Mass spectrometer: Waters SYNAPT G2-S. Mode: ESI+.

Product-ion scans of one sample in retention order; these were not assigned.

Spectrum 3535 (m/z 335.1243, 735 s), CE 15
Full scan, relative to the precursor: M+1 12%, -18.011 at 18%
MZ=81.032, I=71
MZ=120.868, I=69
MZ=132.055, I=91
MZ=137.058, I=69
MZ=184.111, I=87
MZ=214.097, I=84
MZ=251.823, I=73
MZ=253.099, I=100
MZ=254.134, I=62
MZ=255.153, I=69

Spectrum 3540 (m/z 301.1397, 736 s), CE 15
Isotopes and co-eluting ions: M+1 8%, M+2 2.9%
MZ=99.963, I=93
MZ=107.084, I=66
MZ=135.117, I=100
MZ=150.104, I=52
MZ=152.092, I=90
MZ=169.101, I=69
MZ=172.029, I=62
MZ=172.860, I=53
MZ=187.020, I=57
MZ=220.988, I=55

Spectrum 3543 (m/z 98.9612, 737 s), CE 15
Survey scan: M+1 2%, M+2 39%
MZ=57.655, I=50
MZ=69.247, I=20
MZ=73.802, I=31
MZ=82.460, I=26
MZ=86.310, I=43
MZ=92.239, I=100

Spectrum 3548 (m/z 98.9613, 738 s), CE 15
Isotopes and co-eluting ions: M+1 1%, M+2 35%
MZ=84.732, I=100

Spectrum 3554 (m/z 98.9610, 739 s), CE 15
MZ=58.016, I=64
MZ=96.295, I=100

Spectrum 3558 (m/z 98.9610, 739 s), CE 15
MZ=85.987, I=47
MZ=92.198, I=100

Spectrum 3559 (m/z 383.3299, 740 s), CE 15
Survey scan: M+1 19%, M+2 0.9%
MZ=69.068, I=7
MZ=107.089, I=6
MZ=118.072, I=7
MZ=123.082, I=7
MZ=142.078, I=7
MZ=147.117, I=9
MZ=171.114, I=6
MZ=184.070, I=7
MZ=221.219, I=10
MZ=383.329, I=100

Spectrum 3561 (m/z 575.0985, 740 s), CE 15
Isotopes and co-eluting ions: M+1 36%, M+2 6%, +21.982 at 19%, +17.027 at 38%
MZ=153.125, I=10
MZ=231.022, I=12
MZ=279.278, I=10
MZ=325.061, I=10
MZ=389.981, I=11
MZ=414.358, I=9
MZ=415.488, I=10
MZ=492.980, I=11
MZ=537.211, I=14
MZ=575.099, I=100

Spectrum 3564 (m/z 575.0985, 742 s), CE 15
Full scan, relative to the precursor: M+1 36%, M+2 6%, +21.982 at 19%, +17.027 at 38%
MZ=153.069, I=17
MZ=218.067, I=16
MZ=294.992, I=15
MZ=297.004, I=14
MZ=310.984, I=14
MZ=313.277, I=17
MZ=381.175, I=14
MZ=387.017, I=38
MZ=411.982, I=14
MZ=575.106, I=100

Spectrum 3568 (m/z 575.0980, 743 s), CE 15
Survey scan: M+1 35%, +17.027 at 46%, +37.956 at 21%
MZ=53.014, I=16
MZ=230.246, I=19
MZ=249.717, I=18
MZ=303.111, I=16
MZ=419.108, I=16
MZ=481.059, I=38
MZ=519.187, I=20
MZ=540.961, I=37
MZ=575.091, I=100
MZ=575.103, I=100

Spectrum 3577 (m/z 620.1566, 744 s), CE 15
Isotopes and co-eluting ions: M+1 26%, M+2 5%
MZ=221.069, I=20
MZ=265.272, I=19
MZ=419.109, I=26
MZ=481.061, I=22
MZ=487.788, I=23
MZ=518.628, I=20
MZ=523.354, I=45
MZ=524.361, I=24
MZ=575.099, I=100
MZ=576.105, I=58

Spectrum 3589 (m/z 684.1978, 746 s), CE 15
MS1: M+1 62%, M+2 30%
MZ=147.066, I=27
MZ=207.032, I=33
MZ=267.001, I=22
MZ=324.982, I=24
MZ=341.015, I=100
MZ=342.013, I=30
MZ=343.016, I=31
MZ=356.067, I=37
MZ=429.086, I=83
MZ=512.020, I=23

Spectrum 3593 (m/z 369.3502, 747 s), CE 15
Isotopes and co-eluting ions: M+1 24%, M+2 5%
MZ=105.070, I=28
MZ=129.071, I=22
MZ=132.088, I=20
MZ=136.119, I=23
MZ=152.060, I=41
MZ=259.241, I=32
MZ=273.244, I=20
MZ=299.169, I=28
MZ=327.074, I=33
MZ=369.350, I=100

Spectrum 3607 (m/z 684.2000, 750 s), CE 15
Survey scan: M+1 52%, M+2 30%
MZ=207.035, I=52
MZ=221.082, I=61
MZ=266.999, I=49
MZ=281.050, I=38
MZ=341.016, I=100
MZ=342.015, I=62
MZ=355.069, I=35
MZ=356.064, I=32
MZ=429.089, I=83
MZ=430.085, I=48

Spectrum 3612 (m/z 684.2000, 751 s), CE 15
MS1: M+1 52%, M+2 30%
MZ=147.065, I=56
MZ=207.032, I=34
MZ=221.086, I=26
MZ=266.994, I=32
MZ=341.016, I=100
MZ=342.018, I=39
MZ=343.012, I=29
MZ=355.068, I=47
MZ=400.983, I=24
MZ=550.152, I=23

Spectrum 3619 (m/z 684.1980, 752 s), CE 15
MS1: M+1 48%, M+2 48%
MZ=207.031, I=29
MZ=221.085, I=33
MZ=245.850, I=26
MZ=266.995, I=26
MZ=341.017, I=100
MZ=342.015, I=34
MZ=343.013, I=28
MZ=355.069, I=53
MZ=429.087, I=36
MZ=684.196, I=26

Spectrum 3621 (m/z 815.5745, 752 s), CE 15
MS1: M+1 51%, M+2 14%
MZ=81.069, I=4
MZ=97.066, I=5
MZ=114.063, I=5
MZ=184.071, I=16
MZ=256.172, I=4
MZ=540.443, I=10
MZ=595.632, I=12
MZ=606.590, I=4
MZ=673.211, I=7
MZ=815.578, I=100

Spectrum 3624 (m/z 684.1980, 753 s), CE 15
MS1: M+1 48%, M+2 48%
MZ=207.031, I=41
MZ=221.082, I=57
MZ=281.051, I=44
MZ=341.015, I=100
MZ=342.016, I=28
MZ=343.014, I=38
MZ=355.070, I=20
MZ=429.087, I=85
MZ=430.084, I=28
MZ=684.197, I=27

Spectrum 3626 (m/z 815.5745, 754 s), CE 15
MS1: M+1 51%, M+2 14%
MZ=165.090, I=7
MZ=184.072, I=8
MZ=291.135, I=6
MZ=447.231, I=13
MZ=561.401, I=6
MZ=604.817, I=9
MZ=664.218, I=8
MZ=714.257, I=9
MZ=798.631, I=9
MZ=815.578, I=100

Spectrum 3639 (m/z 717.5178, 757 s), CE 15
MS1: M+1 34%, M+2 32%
MZ=392.925, I=5
MZ=444.389, I=6
MZ=459.268, I=4
MZ=490.257, I=6
MZ=586.908, I=5
MZ=601.496, I=5
MZ=601.517, I=9
MZ=602.516, I=8
MZ=631.324, I=8
MZ=717.521, I=100

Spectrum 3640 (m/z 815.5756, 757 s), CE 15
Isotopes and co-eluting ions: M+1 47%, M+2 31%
MZ=163.076, I=7
MZ=173.094, I=11
MZ=184.071, I=13
MZ=474.046, I=15
MZ=515.151, I=4
MZ=533.344, I=4
MZ=579.496, I=4
MZ=666.175, I=6
MZ=784.292, I=4
MZ=815.573, I=100

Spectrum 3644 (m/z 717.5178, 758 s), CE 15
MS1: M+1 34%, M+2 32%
MZ=91.057, I=7
MZ=101.060, I=7
MZ=145.099, I=11
MZ=251.181, I=6
MZ=349.196, I=6
MZ=447.309, I=10
MZ=528.727, I=7
MZ=536.819, I=8
MZ=668.654, I=7
MZ=717.518, I=100

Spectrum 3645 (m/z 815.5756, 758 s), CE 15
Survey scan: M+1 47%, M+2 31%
MZ=113.059, I=7
MZ=184.073, I=13
MZ=273.082, I=4
MZ=487.660, I=4
MZ=541.383, I=4
MZ=577.502, I=4
MZ=610.416, I=4
MZ=685.310, I=4
MZ=691.314, I=5
MZ=815.574, I=100

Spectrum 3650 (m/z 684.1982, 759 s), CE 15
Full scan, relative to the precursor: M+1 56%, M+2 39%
MZ=89.987, I=17
MZ=207.032, I=30
MZ=221.085, I=41
MZ=341.017, I=100
MZ=342.014, I=28
MZ=343.013, I=32
MZ=355.063, I=22
MZ=356.068, I=34
MZ=429.086, I=40
MZ=431.084, I=25

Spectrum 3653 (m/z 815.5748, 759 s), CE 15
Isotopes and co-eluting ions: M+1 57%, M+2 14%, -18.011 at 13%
MZ=165.163, I=6
MZ=171.137, I=5
MZ=184.073, I=15
MZ=349.285, I=10
MZ=559.392, I=7
MZ=617.602, I=13
MZ=764.384, I=6
MZ=777.430, I=7
MZ=783.570, I=5
MZ=815.571, I=100

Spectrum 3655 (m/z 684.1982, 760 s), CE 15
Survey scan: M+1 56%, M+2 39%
MZ=147.064, I=19
MZ=207.033, I=22
MZ=221.080, I=24
MZ=221.086, I=24
MZ=281.050, I=27
MZ=341.017, I=100
MZ=355.068, I=23
MZ=429.086, I=100
MZ=430.089, I=28
MZ=684.195, I=21

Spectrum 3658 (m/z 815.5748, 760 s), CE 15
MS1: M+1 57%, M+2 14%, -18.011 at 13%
MZ=55.016, I=3
MZ=97.103, I=5
MZ=119.087, I=3
MZ=121.997, I=5
MZ=184.072, I=10
MZ=255.811, I=5
MZ=480.162, I=3
MZ=709.308, I=5
MZ=774.508, I=3
MZ=815.572, I=100

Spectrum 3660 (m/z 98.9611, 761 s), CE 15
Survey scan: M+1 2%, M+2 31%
MZ=50.981, I=47
MZ=55.061, I=68
MZ=57.051, I=55
MZ=58.950, I=45
MZ=59.962, I=100
MZ=60.889, I=96
MZ=61.892, I=55
MZ=70.100, I=40
MZ=87.897, I=79
MZ=95.899, I=49

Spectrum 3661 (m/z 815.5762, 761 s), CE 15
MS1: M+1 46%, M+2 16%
MZ=86.882, I=21
MZ=113.058, I=8
MZ=184.073, I=14
MZ=355.825, I=25
MZ=519.189, I=8
MZ=614.904, I=8
MZ=650.552, I=7
MZ=655.667, I=10
MZ=815.569, I=95
MZ=815.587, I=100

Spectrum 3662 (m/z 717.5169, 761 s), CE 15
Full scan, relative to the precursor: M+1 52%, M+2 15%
MZ=191.107, I=4
MZ=349.197, I=6
MZ=351.210, I=5
MZ=368.335, I=6
MZ=411.372, I=4
MZ=430.008, I=6
MZ=460.848, I=5
MZ=496.451, I=6
MZ=576.537, I=6
MZ=717.516, I=100

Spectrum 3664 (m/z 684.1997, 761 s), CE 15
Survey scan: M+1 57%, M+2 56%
MZ=73.047, I=39
MZ=207.032, I=55
MZ=221.082, I=96
MZ=267.001, I=59
MZ=324.986, I=39
MZ=341.018, I=100
MZ=342.016, I=56
MZ=355.068, I=72
MZ=357.066, I=39
MZ=429.083, I=61

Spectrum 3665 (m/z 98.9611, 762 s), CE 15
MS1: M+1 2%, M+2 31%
MZ=98.367, I=100

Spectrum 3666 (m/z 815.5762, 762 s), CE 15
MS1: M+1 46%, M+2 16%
MZ=182.002, I=4
MZ=184.068, I=4
MZ=385.228, I=8
MZ=486.252, I=4
MZ=536.429, I=4
MZ=545.791, I=6
MZ=600.018, I=4
MZ=750.471, I=5
MZ=798.435, I=9
MZ=815.574, I=100

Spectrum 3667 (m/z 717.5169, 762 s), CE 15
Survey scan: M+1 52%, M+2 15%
MZ=349.197, I=8
MZ=421.297, I=9
MZ=449.294, I=9
MZ=450.166, I=7
MZ=575.505, I=6
MZ=579.664, I=6
MZ=594.421, I=10
MZ=627.245, I=7
MZ=700.557, I=6
MZ=717.515, I=100

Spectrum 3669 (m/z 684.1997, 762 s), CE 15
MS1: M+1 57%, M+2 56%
MZ=147.065, I=40
MZ=250.757, I=52
MZ=266.995, I=60
MZ=281.049, I=34
MZ=341.015, I=96
MZ=342.016, I=47
MZ=355.072, I=45
MZ=429.085, I=100
MZ=430.089, I=57
MZ=684.199, I=53

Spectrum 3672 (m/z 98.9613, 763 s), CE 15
MZ=56.766, I=36
MZ=90.877, I=100

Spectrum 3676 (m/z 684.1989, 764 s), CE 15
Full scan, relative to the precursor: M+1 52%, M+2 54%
MZ=147.064, I=33
MZ=207.031, I=40
MZ=221.085, I=38
MZ=281.049, I=30
MZ=341.017, I=100
MZ=342.015, I=34
MZ=355.068, I=46
MZ=429.086, I=75
MZ=430.086, I=38
MZ=431.083, I=27

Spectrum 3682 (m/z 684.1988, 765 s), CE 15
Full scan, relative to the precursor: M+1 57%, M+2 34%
MZ=147.065, I=39
MZ=207.027, I=25
MZ=207.033, I=19
MZ=221.082, I=37
MZ=341.016, I=100
MZ=355.068, I=29
MZ=400.983, I=23
MZ=429.085, I=66
MZ=430.082, I=21
MZ=684.196, I=19

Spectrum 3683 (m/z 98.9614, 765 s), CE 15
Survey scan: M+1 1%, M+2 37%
MZ=64.307, I=100

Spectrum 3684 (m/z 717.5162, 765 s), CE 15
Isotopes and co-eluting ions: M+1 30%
MZ=81.071, I=8
MZ=129.054, I=11
MZ=292.089, I=25
MZ=342.159, I=8
MZ=351.214, I=14
MZ=508.358, I=9
MZ=601.524, I=10
MZ=683.560, I=8
MZ=711.112, I=7
MZ=717.521, I=100

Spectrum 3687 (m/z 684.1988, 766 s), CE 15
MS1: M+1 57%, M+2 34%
MZ=207.031, I=29
MZ=221.084, I=23
MZ=266.997, I=22
MZ=281.049, I=19
MZ=341.015, I=100
MZ=342.013, I=29
MZ=355.068, I=25
MZ=429.087, I=35
MZ=430.087, I=24
MZ=684.201, I=26

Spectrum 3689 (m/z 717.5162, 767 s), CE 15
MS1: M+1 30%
MZ=125.021, I=8
MZ=201.896, I=12
MZ=225.159, I=11
MZ=349.198, I=10
MZ=423.308, I=10
MZ=447.310, I=16
MZ=463.327, I=9
MZ=615.337, I=10
MZ=680.089, I=10
MZ=717.516, I=100

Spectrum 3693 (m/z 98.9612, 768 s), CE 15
MZ=61.049, I=76
MZ=65.025, I=58
MZ=69.092, I=49
MZ=72.056, I=69
MZ=89.898, I=64
MZ=90.957, I=100
MZ=94.083, I=82
MZ=95.033, I=82
MZ=96.113, I=58
MZ=97.023, I=51

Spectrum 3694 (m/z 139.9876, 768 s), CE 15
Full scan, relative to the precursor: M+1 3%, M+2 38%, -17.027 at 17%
MZ=81.043, I=100
MZ=86.879, I=70
MZ=98.960, I=70
MZ=99.966, I=53

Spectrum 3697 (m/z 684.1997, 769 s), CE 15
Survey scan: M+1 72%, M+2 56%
MZ=147.065, I=28
MZ=207.031, I=40
MZ=221.081, I=30
MZ=267.000, I=23
MZ=281.051, I=32
MZ=341.017, I=100
MZ=342.017, I=38
MZ=343.015, I=17
MZ=355.067, I=33
MZ=429.089, I=50

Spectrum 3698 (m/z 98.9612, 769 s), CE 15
MZ=75.046, I=100

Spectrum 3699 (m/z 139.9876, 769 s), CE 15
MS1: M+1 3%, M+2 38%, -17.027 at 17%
MZ=96.061, I=42
MZ=97.077, I=100
MZ=100.038, I=27
MZ=100.957, I=52
MZ=101.965, I=33
MZ=103.056, I=23
MZ=111.091, I=27
MZ=115.053, I=39

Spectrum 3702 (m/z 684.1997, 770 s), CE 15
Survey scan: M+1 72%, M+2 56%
MZ=147.064, I=15
MZ=207.032, I=34
MZ=221.084, I=30
MZ=266.997, I=21
MZ=281.050, I=21
MZ=341.018, I=100
MZ=342.019, I=30
MZ=355.066, I=32
MZ=429.086, I=31
MZ=684.197, I=23

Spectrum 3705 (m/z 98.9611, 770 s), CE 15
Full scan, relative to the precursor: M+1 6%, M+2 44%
MZ=54.271, I=100
MZ=76.865, I=49
MZ=81.688, I=85

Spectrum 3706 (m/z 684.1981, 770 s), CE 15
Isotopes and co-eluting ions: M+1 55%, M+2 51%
MZ=147.065, I=27
MZ=207.032, I=25
MZ=221.082, I=29
MZ=341.015, I=100
MZ=341.023, I=25
MZ=342.017, I=48
MZ=343.015, I=32
MZ=355.067, I=29
MZ=429.085, I=61
MZ=430.088, I=44

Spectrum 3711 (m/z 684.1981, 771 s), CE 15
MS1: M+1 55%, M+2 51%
MZ=147.065, I=21
MZ=207.031, I=43
MZ=221.084, I=32
MZ=281.051, I=29
MZ=341.017, I=100
MZ=342.018, I=38
MZ=355.069, I=34
MZ=429.085, I=66
MZ=430.090, I=27
MZ=684.199, I=23

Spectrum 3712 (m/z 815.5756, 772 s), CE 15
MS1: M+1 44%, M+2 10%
MZ=171.139, I=5
MZ=184.073, I=17
MZ=282.274, I=4
MZ=435.767, I=4
MZ=493.053, I=4
MZ=603.382, I=8
MZ=605.880, I=5
MZ=614.072, I=6
MZ=735.284, I=4
MZ=815.570, I=100

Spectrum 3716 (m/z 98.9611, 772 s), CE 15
MZ=78.958, I=100

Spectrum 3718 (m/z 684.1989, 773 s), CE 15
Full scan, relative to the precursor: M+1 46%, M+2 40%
MZ=207.031, I=32
MZ=221.083, I=57
MZ=266.999, I=29
MZ=324.984, I=15
MZ=341.016, I=100
MZ=342.015, I=28
MZ=343.017, I=21
MZ=429.085, I=46
MZ=431.088, I=21
MZ=684.200, I=22

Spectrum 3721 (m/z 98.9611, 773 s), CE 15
MZ=62.587, I=100

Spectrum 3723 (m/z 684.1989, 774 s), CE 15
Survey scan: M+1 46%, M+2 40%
MZ=147.066, I=19
MZ=207.032, I=43
MZ=266.998, I=18
MZ=281.051, I=15
MZ=341.016, I=100
MZ=342.016, I=22
MZ=355.069, I=35
MZ=429.083, I=41
MZ=430.089, I=16
MZ=684.206, I=16

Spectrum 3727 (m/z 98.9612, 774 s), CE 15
MZ=52.602, I=100
MZ=58.683, I=78
MZ=65.755, I=85
MZ=73.752, I=93

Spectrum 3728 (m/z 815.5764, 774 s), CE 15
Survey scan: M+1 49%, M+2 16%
MZ=95.062, I=15
MZ=184.071, I=7
MZ=185.076, I=5
MZ=359.285, I=3
MZ=577.514, I=2
MZ=681.581, I=3
MZ=698.025, I=2
MZ=721.050, I=3
MZ=796.177, I=3
MZ=815.575, I=100

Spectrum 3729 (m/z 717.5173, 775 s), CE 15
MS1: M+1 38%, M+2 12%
MZ=177.128, I=8
MZ=407.989, I=8
MZ=421.293, I=18
MZ=472.811, I=9
MZ=529.112, I=16
MZ=601.514, I=11
MZ=684.557, I=9
MZ=692.357, I=16
MZ=717.510, I=94
MZ=717.528, I=100

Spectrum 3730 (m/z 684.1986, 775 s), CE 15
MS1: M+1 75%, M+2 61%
MZ=207.032, I=22
MZ=221.083, I=28
MZ=281.049, I=26
MZ=341.015, I=100
MZ=342.018, I=29
MZ=343.012, I=26
MZ=355.067, I=34
MZ=429.086, I=37
MZ=430.088, I=27
MZ=684.199, I=30

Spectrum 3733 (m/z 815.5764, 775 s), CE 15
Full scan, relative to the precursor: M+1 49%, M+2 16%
MZ=86.097, I=8
MZ=177.161, I=3
MZ=184.067, I=2
MZ=184.073, I=15
MZ=424.335, I=3
MZ=516.377, I=5
MZ=576.511, I=2
MZ=720.533, I=3
MZ=813.310, I=4
MZ=815.574, I=100

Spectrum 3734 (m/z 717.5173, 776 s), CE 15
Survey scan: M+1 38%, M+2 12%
MZ=164.082, I=6
MZ=349.198, I=15
MZ=386.275, I=4
MZ=421.288, I=12
MZ=473.802, I=6
MZ=488.328, I=6
MZ=601.512, I=5
MZ=624.242, I=6
MZ=695.284, I=5
MZ=717.518, I=100

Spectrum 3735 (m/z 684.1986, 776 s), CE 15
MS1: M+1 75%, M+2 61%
MZ=207.030, I=24
MZ=221.084, I=42
MZ=267.002, I=19
MZ=324.983, I=17
MZ=341.016, I=100
MZ=342.016, I=24
MZ=343.014, I=23
MZ=355.068, I=40
MZ=429.086, I=48
MZ=430.090, I=22

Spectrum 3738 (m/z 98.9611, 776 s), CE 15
MZ=50.818, I=35
MZ=56.726, I=100
MZ=57.296, I=74

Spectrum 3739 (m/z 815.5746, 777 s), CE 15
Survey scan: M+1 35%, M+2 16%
MZ=113.060, I=4
MZ=173.096, I=5
MZ=184.070, I=5
MZ=185.076, I=7
MZ=386.975, I=4
MZ=460.533, I=6
MZ=662.004, I=5
MZ=729.311, I=5
MZ=803.144, I=5
MZ=815.576, I=100

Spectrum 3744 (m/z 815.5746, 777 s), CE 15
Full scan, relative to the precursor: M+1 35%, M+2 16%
MZ=184.071, I=5
MZ=185.076, I=2
MZ=205.161, I=2
MZ=268.032, I=2
MZ=320.184, I=4
MZ=451.359, I=3
MZ=600.629, I=2
MZ=726.207, I=2
MZ=758.605, I=3
MZ=815.576, I=100

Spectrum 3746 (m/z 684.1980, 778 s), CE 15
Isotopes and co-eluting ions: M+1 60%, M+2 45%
MZ=147.066, I=23
MZ=207.032, I=28
MZ=221.081, I=30
MZ=281.050, I=21
MZ=341.016, I=100
MZ=342.017, I=34
MZ=355.070, I=39
MZ=429.085, I=49
MZ=430.086, I=28
MZ=684.193, I=33

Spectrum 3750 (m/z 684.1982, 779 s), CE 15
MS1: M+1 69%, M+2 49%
MZ=207.032, I=39
MZ=221.084, I=38
MZ=281.048, I=27
MZ=341.016, I=100
MZ=342.019, I=26
MZ=355.064, I=29
MZ=355.072, I=23
MZ=429.087, I=76
MZ=430.086, I=28
MZ=684.201, I=31

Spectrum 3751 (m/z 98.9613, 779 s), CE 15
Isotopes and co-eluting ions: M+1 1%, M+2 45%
MZ=54.323, I=100
MZ=84.859, I=67

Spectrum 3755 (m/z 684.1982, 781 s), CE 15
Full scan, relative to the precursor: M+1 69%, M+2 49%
MZ=207.031, I=32
MZ=221.084, I=55
MZ=266.997, I=46
MZ=281.049, I=32
MZ=341.014, I=100
MZ=342.016, I=38
MZ=343.012, I=31
MZ=355.071, I=46
MZ=429.085, I=55
MZ=684.204, I=29

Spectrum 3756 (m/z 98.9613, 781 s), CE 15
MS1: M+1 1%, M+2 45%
MZ=72.541, I=100

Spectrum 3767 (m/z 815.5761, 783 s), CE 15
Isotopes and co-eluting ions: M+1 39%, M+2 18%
MZ=173.098, I=3
MZ=184.074, I=6
MZ=205.164, I=3
MZ=269.145, I=3
MZ=379.344, I=2
MZ=476.830, I=5
MZ=480.110, I=5
MZ=655.882, I=2
MZ=796.213, I=3
MZ=815.575, I=100

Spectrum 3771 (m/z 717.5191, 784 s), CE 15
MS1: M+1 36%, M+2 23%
MZ=152.118, I=6
MZ=339.236, I=4
MZ=349.195, I=7
MZ=349.203, I=6
MZ=435.271, I=6
MZ=462.328, I=4
MZ=567.196, I=4
MZ=601.516, I=6
MZ=658.376, I=6
MZ=717.521, I=100

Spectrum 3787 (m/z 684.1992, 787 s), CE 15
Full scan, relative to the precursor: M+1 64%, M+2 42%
MZ=73.047, I=19
MZ=147.064, I=45
MZ=207.031, I=37
MZ=266.997, I=34
MZ=341.017, I=100
MZ=342.017, I=43
MZ=355.069, I=46
MZ=429.080, I=20
MZ=429.088, I=58
MZ=430.088, I=38

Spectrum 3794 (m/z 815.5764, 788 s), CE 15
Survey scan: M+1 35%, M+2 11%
MZ=184.073, I=25
MZ=199.076, I=4
MZ=423.958, I=4
MZ=457.787, I=4
MZ=479.247, I=4
MZ=561.378, I=5
MZ=669.715, I=4
MZ=690.266, I=5
MZ=813.533, I=4
MZ=815.576, I=100

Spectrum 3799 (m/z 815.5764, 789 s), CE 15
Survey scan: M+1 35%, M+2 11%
MZ=83.087, I=3
MZ=184.072, I=6
MZ=523.251, I=4
MZ=524.052, I=2
MZ=532.249, I=3
MZ=689.940, I=2
MZ=729.301, I=3
MZ=772.252, I=2
MZ=797.611, I=4
MZ=815.576, I=100

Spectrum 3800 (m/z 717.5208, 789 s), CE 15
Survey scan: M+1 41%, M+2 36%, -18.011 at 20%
MZ=257.150, I=4
MZ=265.177, I=4
MZ=349.192, I=7
MZ=349.198, I=11
MZ=382.881, I=4
MZ=421.297, I=8
MZ=601.512, I=16
MZ=637.456, I=4
MZ=646.244, I=9
MZ=717.520, I=100

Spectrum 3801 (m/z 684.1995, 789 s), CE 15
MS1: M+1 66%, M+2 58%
MZ=147.065, I=29
MZ=207.031, I=34
MZ=221.086, I=38
MZ=266.996, I=38
MZ=341.015, I=100
MZ=342.019, I=37
MZ=343.013, I=43
MZ=355.069, I=46
MZ=429.084, I=73
MZ=684.197, I=34

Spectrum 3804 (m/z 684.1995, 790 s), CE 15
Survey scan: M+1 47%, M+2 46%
MZ=147.067, I=19
MZ=207.033, I=23
MZ=221.084, I=48
MZ=341.016, I=100
MZ=342.019, I=32
MZ=355.069, I=24
MZ=356.071, I=16
MZ=429.085, I=72
MZ=431.083, I=15
MZ=684.200, I=22

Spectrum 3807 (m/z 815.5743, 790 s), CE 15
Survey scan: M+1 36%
MZ=113.061, I=3
MZ=115.076, I=4
MZ=125.063, I=3
MZ=135.111, I=3
MZ=171.136, I=3
MZ=184.078, I=4
MZ=527.653, I=4
MZ=655.714, I=5
MZ=794.273, I=4
MZ=815.578, I=100

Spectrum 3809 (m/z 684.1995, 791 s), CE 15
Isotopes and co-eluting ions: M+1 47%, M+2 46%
MZ=147.065, I=23
MZ=207.031, I=34
MZ=221.083, I=39
MZ=266.999, I=19
MZ=341.017, I=100
MZ=342.016, I=26
MZ=355.069, I=28
MZ=429.086, I=61
MZ=430.086, I=26
MZ=684.199, I=20

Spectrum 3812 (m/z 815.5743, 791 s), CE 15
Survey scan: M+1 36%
MZ=184.075, I=5
MZ=221.986, I=3
MZ=223.135, I=6
MZ=425.181, I=3
MZ=445.867, I=5
MZ=488.312, I=4
MZ=497.730, I=4
MZ=512.919, I=5
MZ=665.342, I=3
MZ=815.576, I=100

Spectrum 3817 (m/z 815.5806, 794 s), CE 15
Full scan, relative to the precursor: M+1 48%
MZ=184.072, I=16
MZ=316.089, I=5
MZ=368.173, I=5
MZ=408.186, I=4
MZ=495.966, I=8
MZ=686.630, I=7
MZ=718.507, I=5
MZ=729.328, I=5
MZ=799.603, I=5
MZ=815.576, I=100

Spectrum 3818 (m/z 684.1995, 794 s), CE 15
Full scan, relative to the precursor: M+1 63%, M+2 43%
MZ=147.067, I=20
MZ=207.031, I=31
MZ=221.084, I=26
MZ=341.017, I=100
MZ=342.015, I=40
MZ=343.015, I=24
MZ=355.073, I=23
MZ=429.089, I=55
MZ=430.087, I=24
MZ=684.202, I=20

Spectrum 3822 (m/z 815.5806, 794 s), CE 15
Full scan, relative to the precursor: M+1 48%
MZ=93.068, I=4
MZ=113.059, I=4
MZ=184.072, I=5
MZ=295.012, I=3
MZ=490.484, I=4
MZ=577.509, I=3
MZ=593.306, I=5
MZ=639.506, I=3
MZ=720.037, I=4
MZ=815.576, I=100

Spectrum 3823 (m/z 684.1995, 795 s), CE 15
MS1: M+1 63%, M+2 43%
MZ=73.048, I=26
MZ=147.066, I=24
MZ=221.081, I=25
MZ=267.000, I=31
MZ=281.047, I=30
MZ=341.016, I=100
MZ=342.016, I=39
MZ=355.070, I=38
MZ=429.086, I=56
MZ=684.201, I=45

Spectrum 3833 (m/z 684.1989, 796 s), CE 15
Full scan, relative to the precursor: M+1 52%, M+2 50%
MZ=147.066, I=33
MZ=207.033, I=67
MZ=221.085, I=50
MZ=266.996, I=37
MZ=281.052, I=35
MZ=341.017, I=100
MZ=342.018, I=40
MZ=355.072, I=34
MZ=429.082, I=34
MZ=430.090, I=33

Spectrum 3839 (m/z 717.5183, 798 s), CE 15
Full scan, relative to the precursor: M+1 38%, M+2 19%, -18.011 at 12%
MZ=349.204, I=13
MZ=421.295, I=6
MZ=423.308, I=10
MZ=447.306, I=5
MZ=506.917, I=6
MZ=583.090, I=7
MZ=601.522, I=8
MZ=621.365, I=5
MZ=676.683, I=6
MZ=717.519, I=100

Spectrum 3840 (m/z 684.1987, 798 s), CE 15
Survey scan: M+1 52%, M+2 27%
MZ=147.066, I=26
MZ=207.032, I=43
MZ=221.083, I=36
MZ=266.998, I=36
MZ=341.017, I=100
MZ=342.018, I=34
MZ=355.067, I=46
MZ=429.085, I=64
MZ=430.083, I=29
MZ=684.197, I=36

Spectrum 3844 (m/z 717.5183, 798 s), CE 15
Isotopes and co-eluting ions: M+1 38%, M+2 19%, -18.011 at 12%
MZ=95.083, I=3
MZ=191.179, I=3
MZ=349.195, I=4
MZ=422.289, I=3
MZ=529.248, I=4
MZ=575.502, I=3
MZ=601.515, I=3
MZ=631.740, I=3
MZ=711.770, I=3
MZ=717.519, I=100

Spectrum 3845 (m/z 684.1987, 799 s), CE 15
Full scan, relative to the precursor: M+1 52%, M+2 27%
MZ=207.030, I=33
MZ=221.083, I=30
MZ=281.049, I=35
MZ=341.016, I=100
MZ=342.018, I=40
MZ=343.017, I=22
MZ=355.067, I=46
MZ=429.084, I=59
MZ=431.086, I=21
MZ=684.200, I=37

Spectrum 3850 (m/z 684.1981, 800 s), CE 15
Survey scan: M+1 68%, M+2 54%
MZ=73.047, I=28
MZ=207.030, I=37
MZ=221.083, I=25
MZ=266.996, I=30
MZ=281.051, I=29
MZ=341.016, I=100
MZ=342.016, I=41
MZ=429.085, I=56
MZ=430.086, I=21
MZ=684.199, I=32

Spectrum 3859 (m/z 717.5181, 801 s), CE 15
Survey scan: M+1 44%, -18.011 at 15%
MZ=298.169, I=4
MZ=299.967, I=3
MZ=313.267, I=2
MZ=421.287, I=4
MZ=540.703, I=3
MZ=545.798, I=3
MZ=575.503, I=3
MZ=676.996, I=3
MZ=689.547, I=2
MZ=717.519, I=100

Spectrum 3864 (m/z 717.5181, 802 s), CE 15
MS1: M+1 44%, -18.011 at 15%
MZ=121.102, I=6
MZ=227.197, I=5
MZ=315.189, I=7
MZ=351.214, I=13
MZ=421.297, I=6
MZ=423.313, I=13
MZ=533.788, I=5
MZ=575.508, I=6
MZ=658.277, I=6
MZ=717.517, I=100

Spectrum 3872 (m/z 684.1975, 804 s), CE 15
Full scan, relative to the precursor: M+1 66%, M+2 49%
MZ=207.032, I=51
MZ=221.083, I=42
MZ=267.000, I=27
MZ=281.050, I=26
MZ=341.015, I=100
MZ=342.015, I=66
MZ=343.014, I=35
MZ=355.066, I=58
MZ=429.088, I=80
MZ=684.197, I=45

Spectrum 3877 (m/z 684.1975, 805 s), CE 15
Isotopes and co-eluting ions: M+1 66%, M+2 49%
MZ=207.031, I=22
MZ=221.084, I=47
MZ=266.998, I=22
MZ=341.018, I=100
MZ=342.017, I=30
MZ=355.064, I=25
MZ=355.071, I=21
MZ=400.985, I=18
MZ=429.085, I=41
MZ=684.200, I=37

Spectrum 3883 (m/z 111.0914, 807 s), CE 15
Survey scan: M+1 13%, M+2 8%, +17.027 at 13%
MZ=81.936, I=19
MZ=95.061, I=34
MZ=111.094, I=100

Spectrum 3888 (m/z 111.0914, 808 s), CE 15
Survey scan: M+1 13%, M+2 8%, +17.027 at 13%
MZ=111.088, I=100

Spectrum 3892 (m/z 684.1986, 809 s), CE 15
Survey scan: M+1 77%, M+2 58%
MZ=147.066, I=23
MZ=207.031, I=35
MZ=221.082, I=33
MZ=341.016, I=100
MZ=342.019, I=28
MZ=343.014, I=28
MZ=355.069, I=25
MZ=429.087, I=54
MZ=430.087, I=22
MZ=684.202, I=34

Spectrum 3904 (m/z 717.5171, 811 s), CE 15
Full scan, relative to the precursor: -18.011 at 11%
MZ=264.267, I=4
MZ=308.291, I=4
MZ=331.141, I=4
MZ=349.198, I=5
MZ=423.313, I=4
MZ=426.302, I=5
MZ=568.922, I=5
MZ=601.511, I=5
MZ=659.418, I=4
MZ=717.515, I=100
